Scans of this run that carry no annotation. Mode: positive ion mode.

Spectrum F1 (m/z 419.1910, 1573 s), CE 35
407.705 / 1.000
396.107 / 0.991
382.317 / 0.366
364.819 / 0.323
288.178 / 0.310
378.116 / 0.266
406.460 / 0.264
373.858 / 0.213
283.722 / 0.184
350.158 / 0.150
358.992 / 0.095
401.050 / 0.084
255.265 / 0.068
375.146 / 0.057
389.358 / 0.050
409.879 / 0.050
412.136 / 0.048
241.200 / 0.048
240.193 / 0.047
408.881 / 0.046
341.042 / 0.046
353.090 / 0.044
275.233 / 0.044
383.650 / 0.042
399.104 / 0.036
369.747 / 0.036
404.910 / 0.035
281.821 / 0.034
372.895 / 0.033
385.343 / 0.032
245.093 / 0.030
232.767 / 0.030
310.906 / 0.029
402.123 / 0.029
223.177 / 0.027
388.194 / 0.027

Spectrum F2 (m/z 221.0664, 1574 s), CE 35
177.097 / 1.000
175.131 / 0.709
193.013 / 0.530
203.193 / 0.297
210.994 / 0.158
205.032 / 0.133
200.109 / 0.114
179.220 / 0.109
195.044 / 0.103
149.064 / 0.083
165.113 / 0.069
190.973 / 0.051
185.118 / 0.048
131.154 / 0.040
109.045 / 0.038
142.928 / 0.027
189.131 / 0.027
182.883 / 0.026
81.039 / 0.025
204.005 / 0.022
202.011 / 0.022
197.027 / 0.021
207.036 / 0.020
163.067 / 0.019
147.941 / 0.019
181.851 / 0.017
215.954 / 0.015
139.039 / 0.015
145.129 / 0.015
105.027 / 0.013
97.108 / 0.013
123.090 / 0.013
142.150 / 0.012
201.248 / 0.012
159.192 / 0.011
150.915 / 0.010

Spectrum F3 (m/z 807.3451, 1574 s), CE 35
645.160 / 1.000
775.221 / 0.342
613.103 / 0.283
492.246 / 0.227
757.360 / 0.053
789.641 / 0.047
460.187 / 0.047
595.233 / 0.035
652.266 / 0.031
480.259 / 0.031
627.263 / 0.023
739.276 / 0.021
779.316 / 0.020
694.233 / 0.019
738.524 / 0.017
369.263 / 0.016
788.982 / 0.016
792.217 / 0.015
685.469 / 0.014
414.214 / 0.013
522.097 / 0.011

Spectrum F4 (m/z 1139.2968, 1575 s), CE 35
1081.656 / 1.000
1121.620 / 0.405
1053.644 / 0.037
1111.660 / 0.033
1010.593 / 0.027
1077.275 / 0.018
1093.599 / 0.012
756.660 / 0.012
914.617 / 0.010

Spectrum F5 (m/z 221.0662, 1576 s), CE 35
177.073 / 1.000
193.001 / 0.608
175.122 / 0.469
203.083 / 0.290
199.993 / 0.178
165.077 / 0.154
205.094 / 0.140
212.127 / 0.108
195.094 / 0.105
180.101 / 0.097
161.100 / 0.090
179.041 / 0.082
190.925 / 0.062
208.908 / 0.056
213.780 / 0.050
206.214 / 0.044
148.946 / 0.037
207.025 / 0.035
107.022 / 0.031
151.061 / 0.026
133.017 / 0.024
126.893 / 0.024
155.177 / 0.022
193.976 / 0.022
163.116 / 0.020
117.027 / 0.016
140.990 / 0.015
146.934 / 0.013
123.165 / 0.013
203.876 / 0.012
159.115 / 0.011
131.025 / 0.010

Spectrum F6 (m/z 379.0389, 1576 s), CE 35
310.955 / 1.000
310.056 / 0.433

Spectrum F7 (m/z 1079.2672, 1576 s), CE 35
986.577 / 1.000
971.459 / 0.503
583.847 / 0.471
981.367 / 0.455
1049.864 / 0.436
769.484 / 0.405
670.645 / 0.381
995.010 / 0.337
901.416 / 0.273
735.276 / 0.229
778.397 / 0.153
552.453 / 0.151
926.393 / 0.090
902.253 / 0.086
365.040 / 0.068

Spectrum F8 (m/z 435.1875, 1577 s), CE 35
417.256 / 1.000
389.930 / 0.553
402.446 / 0.487
345.952 / 0.424
344.676 / 0.327
394.123 / 0.279
416.424 / 0.279
391.191 / 0.268
403.269 / 0.239
336.961 / 0.220
391.952 / 0.188
406.785 / 0.181
388.967 / 0.165
379.002 / 0.144
405.284 / 0.118
266.941 / 0.109
380.130 / 0.105
420.273 / 0.103
293.919 / 0.099
412.039 / 0.095
333.146 / 0.095
373.128 / 0.087
195.038 / 0.083
310.032 / 0.083
420.926 / 0.080
430.230 / 0.077
381.190 / 0.075
273.243 / 0.075
331.205 / 0.072
376.294 / 0.072
398.338 / 0.070
239.135 / 0.070
335.041 / 0.060
187.000 / 0.059
256.159 / 0.059
257.304 / 0.050

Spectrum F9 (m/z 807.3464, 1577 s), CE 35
645.108 / 1.000
775.221 / 0.556
613.212 / 0.458
492.124 / 0.202
652.322 / 0.087
684.180 / 0.059
522.278 / 0.059
761.104 / 0.050
448.137 / 0.044
575.325 / 0.040
791.733 / 0.035
506.254 / 0.034
743.327 / 0.032
449.964 / 0.030
370.997 / 0.030
271.069 / 0.029
626.737 / 0.029
789.311 / 0.028
460.057 / 0.027
757.143 / 0.027
436.447 / 0.027
739.085 / 0.023
411.966 / 0.022
765.390 / 0.022
672.030 / 0.022
663.428 / 0.019
530.596 / 0.017
486.855 / 0.017
770.883 / 0.017
731.535 / 0.017
763.292 / 0.016
767.953 / 0.015
433.434 / 0.014
595.636 / 0.014
555.026 / 0.014
646.154 / 0.013

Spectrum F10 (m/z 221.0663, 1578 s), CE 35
177.001 / 1.000
193.095 / 0.584
175.097 / 0.530
200.111 / 0.350
205.089 / 0.198
165.085 / 0.186
211.209 / 0.157
203.028 / 0.122
147.009 / 0.114
195.019 / 0.110
179.100 / 0.067
162.976 / 0.056
190.903 / 0.052
131.025 / 0.045
206.969 / 0.045
160.077 / 0.039
179.959 / 0.037
173.902 / 0.037
129.058 / 0.030
159.162 / 0.029
123.166 / 0.029
151.136 / 0.028
142.017 / 0.027
200.855 / 0.020
166.954 / 0.018
135.074 / 0.015
113.058 / 0.014
109.132 / 0.014
101.136 / 0.013
175.783 / 0.013
147.808 / 0.012
171.063 / 0.011

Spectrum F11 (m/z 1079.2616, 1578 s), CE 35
995.414 / 1.000
898.578 / 0.751
964.619 / 0.555
594.930 / 0.531
1035.743 / 0.478
508.487 / 0.355
1054.275 / 0.325
1018.527 / 0.301
928.532 / 0.301
1047.690 / 0.189

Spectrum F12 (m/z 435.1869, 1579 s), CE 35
346.108 / 1.000
417.288 / 0.908
344.954 / 0.750
393.915 / 0.436
389.905 / 0.417
419.172 / 0.383
403.028 / 0.363
389.124 / 0.289
342.100 / 0.238
398.187 / 0.231
402.259 / 0.176
401.037 / 0.172
414.771 / 0.171
337.353 / 0.158
360.189 / 0.151
388.309 / 0.146
377.265 / 0.143
407.994 / 0.138
297.136 / 0.118
339.121 / 0.114
348.006 / 0.110
407.001 / 0.109
419.942 / 0.108
368.254 / 0.107
390.983 / 0.103
412.887 / 0.095
381.184 / 0.092
431.141 / 0.090
210.911 / 0.089
404.146 / 0.084
399.280 / 0.083
211.756 / 0.082
426.348 / 0.080
254.773 / 0.070
391.953 / 0.067
370.283 / 0.065

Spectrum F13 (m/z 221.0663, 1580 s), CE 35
177.110 / 1.000
193.081 / 0.721
174.963 / 0.415
204.995 / 0.261
203.163 / 0.165
149.086 / 0.136
199.988 / 0.090
179.093 / 0.083
162.809 / 0.073
201.159 / 0.051
175.981 / 0.042
130.988 / 0.037
144.093 / 0.033
195.093 / 0.033
159.074 / 0.027
112.935 / 0.025
147.098 / 0.024
177.852 / 0.022
160.016 / 0.022
123.886 / 0.021
189.242 / 0.021
212.181 / 0.020
149.905 / 0.019
194.172 / 0.016
203.966 / 0.016
83.089 / 0.014
139.106 / 0.013
185.042 / 0.013
108.147 / 0.011

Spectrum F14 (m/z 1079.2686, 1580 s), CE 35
828.394 / 1.000
771.473 / 0.837
984.329 / 0.810
698.448 / 0.681
874.574 / 0.547
626.965 / 0.544

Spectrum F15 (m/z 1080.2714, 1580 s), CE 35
463.234 / 1.000
725.154 / 0.636
1051.586 / 0.633
710.935 / 0.512
582.050 / 0.499
618.515 / 0.129
357.386 / 0.118
740.716 / 0.109

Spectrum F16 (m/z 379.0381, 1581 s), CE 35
310.951 / 1.000
309.984 / 0.344

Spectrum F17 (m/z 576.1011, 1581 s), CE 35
557.970 / 1.000
348.146 / 0.047
445.900 / 0.026
429.050 / 0.019
470.128 / 0.014
501.820 / 0.012
430.065 / 0.011

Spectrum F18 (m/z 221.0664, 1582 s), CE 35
177.037 / 1.000
192.993 / 0.488
175.084 / 0.413
200.016 / 0.244
205.057 / 0.222
180.124 / 0.206
148.985 / 0.203
203.070 / 0.203
178.897 / 0.150
194.975 / 0.125
185.129 / 0.084
147.184 / 0.078
165.067 / 0.074
166.919 / 0.058
191.136 / 0.042
137.128 / 0.035
156.873 / 0.033
108.960 / 0.026
163.158 / 0.022
133.113 / 0.020
209.164 / 0.019
144.827 / 0.018
188.772 / 0.017
187.083 / 0.015
92.966 / 0.014
204.151 / 0.014
143.175 / 0.011

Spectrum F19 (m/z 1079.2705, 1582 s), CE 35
772.405 / 1.000
1031.336 / 0.959
1034.740 / 0.638
811.520 / 0.499
771.431 / 0.386
741.369 / 0.331
365.289 / 0.290
917.425 / 0.198
459.137 / 0.158
892.562 / 0.080
430.998 / 0.078

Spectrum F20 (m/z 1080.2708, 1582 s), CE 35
1021.527 / 1.000
1043.583 / 0.650
933.738 / 0.592
964.552 / 0.567
1050.972 / 0.400
577.831 / 0.297
951.810 / 0.141
777.017 / 0.129

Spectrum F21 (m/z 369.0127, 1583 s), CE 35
154.975 / 1.000
353.061 / 0.385
214.912 / 0.129
351.205 / 0.121
327.309 / 0.086
196.972 / 0.062
324.957 / 0.057
323.027 / 0.054
253.144 / 0.047
328.185 / 0.044
137.043 / 0.042
336.908 / 0.041
354.105 / 0.041
267.174 / 0.034
217.107 / 0.028
121.124 / 0.027
324.009 / 0.025
348.350 / 0.024
301.051 / 0.022
279.192 / 0.021
345.319 / 0.020
198.904 / 0.018
247.022 / 0.018
302.845 / 0.017
359.237 / 0.017
338.969 / 0.015
239.008 / 0.012
269.175 / 0.011
296.832 / 0.011
317.157 / 0.011

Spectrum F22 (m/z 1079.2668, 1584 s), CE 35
1061.745 / 1.000
1030.456 / 0.924
943.209 / 0.849
1051.673 / 0.713
974.509 / 0.658
617.540 / 0.391
853.737 / 0.236

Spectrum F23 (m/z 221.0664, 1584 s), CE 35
177.063 / 1.000
193.133 / 0.561
203.254 / 0.275
205.140 / 0.264
149.116 / 0.261
174.986 / 0.175
199.996 / 0.111
179.016 / 0.080
211.181 / 0.069
207.111 / 0.057
167.023 / 0.051
195.096 / 0.047
206.136 / 0.046
147.014 / 0.040
216.044 / 0.036
142.020 / 0.036
213.218 / 0.025
178.077 / 0.023
121.067 / 0.021
184.142 / 0.021
81.009 / 0.021
116.884 / 0.020
203.930 / 0.017
211.850 / 0.014
162.213 / 0.013
160.000 / 0.011
165.086 / 0.011

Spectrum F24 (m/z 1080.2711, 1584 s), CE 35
1032.581 / 1.000
1018.579 / 0.248
984.250 / 0.175
618.590 / 0.170
954.226 / 0.154
884.999 / 0.150
1031.793 / 0.107
1060.498 / 0.082
1062.296 / 0.050

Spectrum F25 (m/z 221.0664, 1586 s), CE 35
177.001 / 1.000
149.092 / 0.737
193.048 / 0.525
175.156 / 0.294
203.027 / 0.180
205.050 / 0.178
209.011 / 0.156
167.103 / 0.121
199.976 / 0.105
211.009 / 0.097
179.027 / 0.089
165.217 / 0.069
160.151 / 0.056
194.992 / 0.047
161.094 / 0.040
180.061 / 0.036
217.086 / 0.036
204.209 / 0.034
135.123 / 0.031
189.101 / 0.029
172.819 / 0.027
142.873 / 0.026
213.063 / 0.024
142.051 / 0.024
208.002 / 0.022
121.030 / 0.021
133.015 / 0.019
151.150 / 0.019
147.034 / 0.019
217.749 / 0.018
186.092 / 0.014
212.072 / 0.014
118.145 / 0.013
73.104 / 0.011
110.875 / 0.011

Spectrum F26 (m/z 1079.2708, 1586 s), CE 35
1034.420 / 1.000
1060.450 / 0.673
623.604 / 0.471
844.619 / 0.450
888.896 / 0.411
963.704 / 0.401
766.062 / 0.263
871.434 / 0.237
836.489 / 0.209
930.810 / 0.200
1042.810 / 0.172
391.004 / 0.129
737.566 / 0.110
718.415 / 0.109
617.163 / 0.102
898.590 / 0.088

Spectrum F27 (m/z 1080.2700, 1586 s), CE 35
1047.861 / 1.000
818.955 / 0.257
1017.072 / 0.189
762.316 / 0.180
900.060 / 0.137
582.486 / 0.133
867.257 / 0.131
561.500 / 0.100
330.144 / 0.086
793.574 / 0.081
980.657 / 0.081
544.538 / 0.079
540.340 / 0.076
966.166 / 0.058
1052.892 / 0.055
671.900 / 0.055

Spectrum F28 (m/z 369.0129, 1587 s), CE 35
154.985 / 1.000
353.081 / 0.319
215.084 / 0.098
351.030 / 0.092
327.123 / 0.070
197.212 / 0.039
350.246 / 0.036
276.194 / 0.031
302.861 / 0.027
310.168 / 0.026
323.037 / 0.024
341.240 / 0.023
246.790 / 0.023
271.181 / 0.022
123.058 / 0.022
319.158 / 0.019
343.134 / 0.016
337.093 / 0.016
325.806 / 0.016
347.860 / 0.013
235.962 / 0.012
353.974 / 0.011
198.225 / 0.011
137.106 / 0.010
134.822 / 0.010
268.134 / 0.010
222.063 / 0.010
118.063 / 0.010

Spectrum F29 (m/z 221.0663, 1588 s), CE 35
149.120 / 1.000
177.048 / 0.759
192.992 / 0.548
203.071 / 0.205
175.084 / 0.196
199.936 / 0.189
165.063 / 0.141
205.059 / 0.138
167.075 / 0.117
194.925 / 0.074
211.023 / 0.069
179.044 / 0.068
161.202 / 0.061
189.074 / 0.057
155.059 / 0.054
159.951 / 0.036
121.031 / 0.028
207.014 / 0.027
185.148 / 0.025
179.979 / 0.025
211.853 / 0.022
187.124 / 0.021
139.149 / 0.020
145.067 / 0.020
153.192 / 0.019
201.974 / 0.018
127.102 / 0.016
190.787 / 0.015
189.813 / 0.014
129.059 / 0.013
203.876 / 0.013
131.155 / 0.011
158.990 / 0.010

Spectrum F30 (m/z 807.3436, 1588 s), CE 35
775.236 / 1.000
613.142 / 0.411
645.109 / 0.398
684.288 / 0.085
652.163 / 0.048
522.215 / 0.029
757.297 / 0.028
490.243 / 0.023
448.101 / 0.018
683.630 / 0.015
595.278 / 0.013
492.125 / 0.011

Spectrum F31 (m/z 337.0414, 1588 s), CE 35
320.928 / 1.000
321.942 / 0.144
293.006 / 0.133
319.139 / 0.125
318.383 / 0.100
281.088 / 0.067
290.993 / 0.059
328.171 / 0.049
295.188 / 0.048
309.071 / 0.048
324.107 / 0.043
310.205 / 0.041
277.078 / 0.040
315.096 / 0.038
322.890 / 0.035
265.057 / 0.035
311.214 / 0.034
278.968 / 0.032
207.236 / 0.032
266.973 / 0.029
266.001 / 0.021
302.958 / 0.021
159.953 / 0.020
313.332 / 0.019
246.729 / 0.018
190.107 / 0.018
253.147 / 0.017
213.917 / 0.017
301.207 / 0.015
315.770 / 0.014
299.742 / 0.014
196.029 / 0.013
208.911 / 0.013
215.080 / 0.012
296.138 / 0.012
273.321 / 0.012

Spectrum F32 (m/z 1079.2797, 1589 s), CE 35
572.526 / 1.000
1022.658 / 0.896
944.660 / 0.712
532.608 / 0.606
1061.817 / 0.554
812.806 / 0.476
602.691 / 0.385
846.627 / 0.375
643.311 / 0.361
873.445 / 0.154
677.481 / 0.154
657.972 / 0.128

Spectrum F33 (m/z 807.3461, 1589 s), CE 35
775.212 / 1.000
613.176 / 0.373
645.171 / 0.331
684.213 / 0.081
652.292 / 0.052
522.132 / 0.024
492.191 / 0.018
490.260 / 0.014
757.071 / 0.013
448.127 / 0.012
595.170 / 0.012

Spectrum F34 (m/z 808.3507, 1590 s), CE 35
775.258 / 1.000
776.246 / 0.538
613.240 / 0.388
645.185 / 0.248
614.254 / 0.163
646.267 / 0.105
684.176 / 0.079
652.206 / 0.046
685.257 / 0.031
653.321 / 0.022
522.152 / 0.022
757.227 / 0.017
490.305 / 0.015
448.169 / 0.014
492.324 / 0.012
758.350 / 0.011

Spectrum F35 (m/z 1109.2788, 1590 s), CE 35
1051.581 / 1.000
647.477 / 0.277
951.495 / 0.239
1091.810 / 0.228
732.118 / 0.218
528.794 / 0.218
1080.542 / 0.190
924.525 / 0.168
1048.587 / 0.129
1006.615 / 0.115
994.574 / 0.081
837.582 / 0.077
565.783 / 0.077
897.407 / 0.050
1063.866 / 0.045
321.058 / 0.037

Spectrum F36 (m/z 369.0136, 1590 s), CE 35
154.910 / 1.000
353.034 / 0.155
350.681 / 0.088
197.058 / 0.064
214.818 / 0.056
327.223 / 0.052
324.199 / 0.032
302.915 / 0.032
364.902 / 0.027
328.219 / 0.023
345.100 / 0.021
121.066 / 0.021
137.020 / 0.021
359.963 / 0.019
351.397 / 0.019
323.120 / 0.017
153.038 / 0.012
258.123 / 0.011
367.158 / 0.011
271.019 / 0.011

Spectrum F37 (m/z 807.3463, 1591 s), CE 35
775.212 / 1.000
613.149 / 0.344
645.218 / 0.232
652.199 / 0.050
684.296 / 0.043
490.262 / 0.018
522.264 / 0.018
757.329 / 0.016
595.280 / 0.011
448.212 / 0.010

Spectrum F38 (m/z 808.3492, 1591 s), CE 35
775.257 / 1.000
776.241 / 0.453
613.261 / 0.296
645.178 / 0.213
614.226 / 0.131
646.247 / 0.069
684.183 / 0.056
652.191 / 0.046
685.199 / 0.029
653.217 / 0.023
757.251 / 0.016
612.618 / 0.016
522.159 / 0.015
490.202 / 0.014
461.245 / 0.011
448.172 / 0.011

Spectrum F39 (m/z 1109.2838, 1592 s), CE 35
1051.721 / 1.000
1051.106 / 0.908
1089.451 / 0.527
947.124 / 0.500
1064.798 / 0.361
980.148 / 0.349
1091.512 / 0.304
646.277 / 0.235
1047.984 / 0.190
1086.671 / 0.187
1088.364 / 0.185
884.662 / 0.179
463.719 / 0.170
1046.551 / 0.165
1025.159 / 0.158
1078.488 / 0.149
431.196 / 0.146
761.476 / 0.114
723.541 / 0.095
949.548 / 0.081

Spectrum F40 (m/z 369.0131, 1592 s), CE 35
154.923 / 1.000
353.073 / 0.148
351.112 / 0.103
215.073 / 0.063
197.116 / 0.060
302.747 / 0.049
327.250 / 0.041
350.296 / 0.037
120.968 / 0.034
137.014 / 0.033
347.738 / 0.027
324.306 / 0.026
323.000 / 0.020
337.032 / 0.018
325.370 / 0.017
240.973 / 0.014
178.996 / 0.010

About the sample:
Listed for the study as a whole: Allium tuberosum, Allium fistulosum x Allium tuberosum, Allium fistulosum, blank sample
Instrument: LTQ-FT (Thermo Fisher Scientific)
Sample: tissue: leaf; cultivar: Nissatonegi; organism: Allium fistulosum
Project: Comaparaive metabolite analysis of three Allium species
